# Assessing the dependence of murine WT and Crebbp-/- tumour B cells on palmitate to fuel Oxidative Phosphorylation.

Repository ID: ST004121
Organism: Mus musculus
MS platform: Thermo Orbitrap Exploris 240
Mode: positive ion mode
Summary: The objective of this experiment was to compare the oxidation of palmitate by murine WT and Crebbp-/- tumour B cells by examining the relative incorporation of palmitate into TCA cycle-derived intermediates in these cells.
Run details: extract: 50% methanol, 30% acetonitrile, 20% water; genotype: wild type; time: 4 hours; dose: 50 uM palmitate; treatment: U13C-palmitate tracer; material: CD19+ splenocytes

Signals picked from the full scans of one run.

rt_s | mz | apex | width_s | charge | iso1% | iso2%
480 | 664.117 | 8.5e5 | 13 | - | - | -
480 | 118.086 | 7.9e5 | 13 | - | - | -
480 | 332.562 | 1.1e5 | 13 | - | - | -
480 | 104.068 | 7.6e4 | 9 | - | - | -
480 | 342.202 | 5.3e4 | 10 | - | - | -
481 | 855.842 | 1.4e5 | 10 | - | - | -
481 | 104.073 | 1.0e5 | 12 | - | - | -
481 | 487.285 | 4.7e4 | 9 | - | - | -
481 | 323.145 | 4.2e4 | 8 | - | - | -
482 | 186.124 | 4.0e5 | 17 | - | - | -
482 | 521.174 | 1.2e5 | 12 | - | - | -
482 | 752.249 | 6.1e4 | 10 | - | - | -
482 | 265.166 | 4.7e4 | 24 | - | - | -
482 | 190.957 | 4.6e4 | 13 | - | - | -
482 | 76.021 | 4.2e4 | 15 | - | - | -
483 | 149.064 | 9.9e5 | 6 | - | - | -
483 | 152.074 | 6.7e5 | 6 | - | - | -
483 | 107.081 | 5.8e5 | 8 | - | - | -
483 | 352.055 | 2.6e5 | 13 | 1 | 17 | -
483 | 346.047 | 2.2e5 | 12 | - | - | -
483 | 313.108 | 2.2e5 | 10 | - | - | -
483 | 665.120 | 2.1e5 | 14 | 1 | 29 | -
483 | 108.084 | 1.7e5 | 7 | - | - | -
483 | 312.105 | 1.6e5 | 10 | - | - | -
483 | 309.089 | 1.6e5 | 10 | - | - | -
483 | 301.143 | 1.3e5 | 9 | - | - | -
483 | 346.038 | 8.6e4 | 7 | - | - | -
483 | 386.069 | 6.2e4 | 11 | - | - | -
483 | 89.071 | 5.7e4 | 28 | - | - | -
483 | 151.087 | 5.1e4 | 12 | - | - | -
483 | 655.155 | 4.8e4 | 12 | - | - | -
483 | 677.137 | 4.3e4 | 9 | - | - | -
484 | 541.161 | 7.1e5 | 12 | 1 | 23 | 10
484 | 615.175 | 2.6e5 | 7 | 1 | 28 | -
484 | 150.128 | 2.6e5 | 142 | - | - | -
484 | 637.157 | 2.3e5 | 7 | 1 | 29 | -
484 | 311.101 | 2.2e5 | 10 | - | - | -
484 | 306.076 | 2.1e5 | 13 | - | - | -
484 | 486.281 | 1.8e5 | 17 | - | - | -
484 | 318.169 | 9.3e4 | 7 | - | - | -
484 | 177.033 | 9.0e4 | 11 | - | - | -
484 | 88.067 | 8.6e4 | 7 | - | - | -
484 | 226.993 | 6.9e4 | 25 | - | - | -
484 | 255.232 | 5.2e4 | 28 | - | - | -
484 | 77.023 | 4.9e4 | 5 | - | - | -
484 | 730.267 | 4.8e4 | 9 | - | - | -
485 | 563.143 | 1.2e5 | 12 | - | - | -
485 | 686.099 | 1.1e5 | 15 | - | - | -
485 | 179.049 | 7.5e4 | 8 | - | - | -
485 | 333.083 | 6.4e4 | 11 | - | - | -
485 | 85.076 | 5.2e4 | 26 | - | - | -
485 | 334.087 | 4.6e4 | 9 | - | - | -
485 | 290.087 | 4.6e4 | 7 | - | - | -
485 | 686.201 | 4.5e4 | 20 | - | - | -
485 | 139.050 | 4.2e4 | 68 | - | - | -
486 | 153.077 | 5.7e5 | 5 | - | - | -
486 | 330.078 | 8.7e4 | 7 | - | - | -
486 | 308.103 | 7.8e4 | 8 | - | - | -
486 | 374.037 | 6.8e4 | 18 | - | - | -
486 | 323.102 | 6.7e4 | 9 | - | - | -
486 | 856.041 | 6.0e4 | 9 | - | - | -
486 | 659.139 | 5.5e4 | 7 | - | - | -
486 | 143.082 | 4.9e4 | 21 | - | - | -
486 | 251.103 | 4.7e4 | 37 | - | - | -
486 | 513.139 | 4.6e4 | 8 | - | - | -
486 | 243.149 | 4.5e4 | 33 | - | - | -
486 | 557.125 | 4.3e4 | 12 | - | - | -
487 | 132.057 | 5.1e5 | 5 | - | - | -
487 | 134.063 | 1.6e5 | 6 | - | - | -
487 | 332.080 | 1.4e5 | 12 | - | - | -
487 | 332.069 | 1.2e5 | 12 | - | - | -
487 | 345.084 | 9.7e4 | 8 | - | - | -
487 | 128.071 | 9.1e4 | 23 | - | - | -
487 | 317.154 | 8.0e4 | 20 | - | - | -
487 | 493.091 | 6.8e4 | 12 | - | - | -
487 | 229.041 | 5.0e4 | 12 | - | - | -
487 | 335.090 | 4.7e4 | 12 | - | - | -
487 | 154.044 | 4.2e4 | 12 | - | - | -
487 | 102.055 | 5.3e5 | 5 | - | - | -
487 | 178.123 | 2.2e5 | 77 | - | - | -
487 | 361.183 | 6.3e4 | 7 | - | - | -
487 | 289.140 | 5.1e4 | 56 | - | - | -
487 | 149.023 | 4.6e4 | 240 | - | - | -
487 | 209.069 | 4.3e4 | 11 | - | - | -
488 | 106.050 | 4.6e5 | 4 | - | - | -
488 | 148.056 | 1.4e5 | 5 | - | - | -
488 | 148.057 | 7.7e4 | 5 | - | - | -
488 | 335.067 | 6.9e4 | 10 | - | - | -
488 | 181.122 | 5.0e4 | 26 | - | - | -
488 | 87.055 | 4.2e4 | 8 | - | - | -
489 | 147.077 | 9.6e5 | 8 | - | - | -
489 | 212.088 | 6.2e5 | 22 | - | - | -
489 | 186.124 | 3.5e5 | 272 | - | - | -
489 | 212.139 | 1.1e5 | 6 | - | - | -
489 | 290.073 | 7.4e4 | 11 | - | - | -
489 | 530.271 | 6.8e4 | 11 | - | - | -
489 | 175.133 | 5.6e4 | 14 | - | - | -
489 | 180.102 | 5.0e4 | 258 | - | - | -
489 | 236.081 | 4.8e4 | 59 | - | - | -
489 | 179.064 | 4.7e4 | 20 | - | - | -
489 | 316.285 | 4.3e4 | 18 | - | - | -
489 | 495.098 | 4.1e4 | 10 | - | - | -
490 | 106.050 | 7.7e5 | 6 | 1 | 5 | -
490 | 148.063 | 6.0e5 | 4 | 1 | 10 | 13
490 | 103.058 | 2.1e5 | 10 | - | - | -
490 | 484.127 | 8.1e4 | 7 | - | - | -
490 | 223.116 | 5.9e4 | 9 | - | - | -
490 | 169.097 | 5.9e4 | 34 | - | - | -
490 | 406.223 | 5.8e4 | 99 | - | - | -
490 | 380.174 | 5.8e4 | 36 | - | - | -
490 | 193.028 | 5.2e4 | 14 | - | - | -
491 | 190.107 | 3.5e5 | 72 | - | - | -
491 | 134.063 | 3.5e5 | 8 | - | - | -
491 | 363.162 | 1.6e5 | 10 | - | - | -
491 | 135.067 | 1.3e5 | 9 | - | - | -
491 | 290.123 | 1.2e5 | 145 | - | - | -
491 | 196.080 | 9.6e4 | 18 | - | - | -
491 | 319.090 | 7.6e4 | 6 | - | - | -
491 | 238.107 | 7.3e4 | 34 | - | - | -
491 | 295.114 | 6.0e4 | 4 | - | - | -
491 | 323.175 | 5.9e4 | 20 | - | - | -
491 | 341.084 | 5.7e4 | 6 | - | - | -
491 | 405.173 | 5.6e4 | 30 | - | - | -
491 | 485.130 | 5.3e4 | 6 | - | - | -
491 | 168.044 | 4.5e4 | 6 | - | - | -
491 | 227.114 | 4.4e4 | 9 | - | - | -
492 | 132.057 | 9.5e5 | 7 | - | - | -
492 | 359.148 | 8.8e5 | 10 | 1 | 28 | 7
492 | 84.045 | 8.4e5 | 11 | - | - | -
492 | 214.099 | 7.9e5 | 105 | - | - | -
492 | 102.055 | 7.3e5 | 6 | - | - | -
492 | 213.095 | 6.7e5 | 42 | - | - | -
492 | 361.155 | 4.9e5 | 10 | - | - | -
492 | 133.060 | 4.2e5 | 9 | - | - | -
492 | 104.062 | 2.6e5 | 10 | - | - | -
492 | 170.042 | 1.7e5 | 7 | - | - | -
492 | 87.055 | 1.6e5 | 10 | - | - | -
492 | 123.055 | 1.1e5 | 28 | - | - | -
492 | 226.038 | 1.0e5 | 12 | - | - | -
492 | 394.190 | 8.4e4 | 10 | - | - | -
492 | 332.149 | 8.3e4 | 25 | - | - | -
492 | 333.061 | 8.3e4 | 8 | - | - | -
492 | 88.058 | 7.7e4 | 15 | - | - | -
492 | 172.049 | 7.3e4 | 10 | - | - | -
492 | 340.081 | 7.2e4 | 14 | - | - | -
492 | 336.181 | 6.8e4 | 12 | - | - | -
492 | 483.124 | 6.2e4 | 6 | - | - | -
492 | 106.068 | 6.0e4 | 9 | - | - | -
492 | 482.121 | 5.2e4 | 7 | - | - | -
492 | 243.134 | 5.1e4 | 41 | - | - | -
492 | 196.038 | 4.3e4 | 15 | - | - | -
493 | 131.053 | 5.0e5 | 10 | - | - | -
493 | 216.063 | 4.0e5 | 8 | - | - | -
493 | 76.039 | 3.3e5 | 9 | - | - | -
493 | 86.051 | 2.9e5 | 10 | - | - | -
493 | 362.159 | 2.4e5 | 10 | - | - | -
493 | 238.045 | 1.8e5 | 8 | - | - | -
493 | 105.065 | 1.3e5 | 11 | - | - | -
493 | 227.034 | 1.1e5 | 14 | - | - | -
493 | 172.133 | 1.0e5 | 460 | - | - | -
493 | 251.054 | 9.4e4 | 19 | - | - | -
493 | 195.034 | 8.0e4 | 12 | - | - | -
493 | 381.130 | 7.9e4 | 12 | - | - | -
493 | 449.133 | 7.4e4 | 9 | - | - | -
493 | 383.137 | 5.8e4 | 5 | - | - | -
493 | 317.083 | 5.4e4 | 8 | - | - | -
493 | 339.077 | 4.7e4 | 9 | - | - | -
493 | 334.064 | 4.7e4 | 9 | - | - | -
493 | 438.179 | 4.6e4 | 12 | - | - | -
493 | 532.278 | 4.5e4 | 6 | - | - | -
494 | 192.024 | 3.5e5 | 12 | - | - | -
494 | 85.048 | 2.6e5 | 10 | - | - | -
494 | 403.112 | 1.4e5 | 11 | - | - | -
494 | 148.065 | 1.4e5 | 6 | - | - | -
494 | 427.151 | 1.3e5 | 9 | - | - | -
494 | 194.031 | 1.2e5 | 14 | - | - | -
494 | 364.165 | 8.0e4 | 11 | - | - | -
494 | 198.052 | 5.4e4 | 4 | - | - | -
494 | 405.119 | 4.7e4 | 9 | - | - | -
494 | 336.148 | 4.1e4 | 14 | - | - | -
495 | 337.074 | 8.3e4 | 6 | - | - | -
495 | 252.049 | 7.3e4 | 6 | - | - | -
495 | 309.129 | 6.5e4 | 8 | - | - | -
495 | 422.185 | 5.8e4 | 28 | - | - | -
495 | 425.188 | 5.5e4 | 12 | - | - | -
495 | 329.280 | 4.9e4 | 8 | - | - | -
495 | 198.112 | 4.1e4 | 29 | - | - | -
496 | 170.129 | 5.7e4 | 23 | - | - | -
496 | 199.133 | 5.4e4 | 54 | - | - | -
496 | 256.166 | 4.9e4 | 30 | - | - | -
496 | 294.134 | 4.7e4 | 25 | - | - | -
496 | 331.202 | 4.4e4 | 4 | - | - | -
496 | 168.113 | 4.3e4 | 103 | - | - | -
497 | 329.149 | 7.9e5 | 7 | 1 | 9 | -
497 | 331.111 | 5.3e4 | 6 | - | - | -
497 | 266.139 | 5.0e4 | 6 | - | - | -
497 | 216.159 | 4.5e4 | 14 | - | - | -
498 | 184.067 | 1.8e5 | 12 | - | - | -
498 | 291.069 | 6.0e4 | 9 | - | - | -
498 | 353.109 | 5.9e4 | 12 | - | - | -
